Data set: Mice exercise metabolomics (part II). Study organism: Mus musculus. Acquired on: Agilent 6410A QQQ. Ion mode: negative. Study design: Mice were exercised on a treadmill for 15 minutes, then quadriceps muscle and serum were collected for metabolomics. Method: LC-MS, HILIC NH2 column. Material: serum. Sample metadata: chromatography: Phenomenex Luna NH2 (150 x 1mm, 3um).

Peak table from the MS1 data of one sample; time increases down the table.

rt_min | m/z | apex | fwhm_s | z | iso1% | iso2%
15.86 | 325.024 | 1.7e3 | 19 | - | - | -
15.86 | 136.895 | 1.7e3 | 28 | - | - | -
15.86 | 176.896 | 1.1e3 | 9 | - | - | -
15.86 | 274.883 | 1.0e3 | 22 | - | - | -
15.86 | 338.900 | 9.8e2 | 24 | - | - | -
15.86 | 259.925 | 8.3e2 | 23 | - | - | -
15.86 | 287.141 | 7.6e2 | 6 | - | - | -
15.87 | 255.828 | 1.2e3 | 16 | - | - | -
15.87 | 176.901 | 8.9e2 | 22 | - | - | -
15.87 | 352.861 | 7.8e2 | 25 | - | - | -
15.87 | 365.889 | 7.7e2 | 14 | - | - | -
15.87 | 274.053 | 6.7e2 | 53 | - | - | -
15.87 | 477.264 | 6.6e2 | 38 | - | - | -
15.89 | 214.916 | 1.4e3 | 23 | - | - | -
15.89 | 116.931 | 8.6e2 | 40 | - | - | -
15.91 | 209.936 | 1.6e3 | 4 | - | - | -
15.91 | 270.940 | 9.6e2 | 20 | - | - | -
15.91 | 129.094 | 8.0e2 | 15 | - | - | -
15.91 | 447.273 | 6.9e2 | 66 | - | - | -
15.92 | 332.920 | 8.1e2 | 37 | - | - | -
15.94 | 338.974 | 1.3e3 | 14 | - | - | -
15.94 | 489.279 | 1.3e3 | 23 | - | - | -
15.94 | 198.955 | 9.8e2 | 8 | - | - | -
15.94 | 171.139 | 8.8e2 | 12 | - | - | -
15.94 | 270.897 | 7.4e2 | 8 | - | - | -
15.94 | 135.895 | 6.8e2 | 9 | - | - | -
15.94 | 193.054 | 6.7e2 | 17 | - | - | -
15.96 | 310.902 | 1.8e3 | 17 | - | - | -
15.96 | 329.032 | 1.2e3 | 8 | - | - | -
15.96 | 315.046 | 1.0e3 | 6 | - | - | -
15.96 | 290.912 | 9.7e2 | 21 | - | - | -
15.96 | 230.988 | 6.7e2 | 14 | - | - | -
15.97 | 487.285 | 2.2e3 | 149 | - | - | -
15.97 | 350.862 | 9.4e2 | 25 | - | - | -
15.99 | 143.111 | 1.2e3 | 24 | - | - | -
15.99 | 263.115 | 7.6e2 | 10 | - | - | -
16.01 | 501.271 | 9.7e2 | 14 | - | - | -
16.02 | 257.926 | 8.8e2 | 12 | - | - | -
16.02 | 209.067 | 7.1e2 | 23 | - | - | -
16.02 | 141.020 | 6.6e2 | 22 | - | - | -
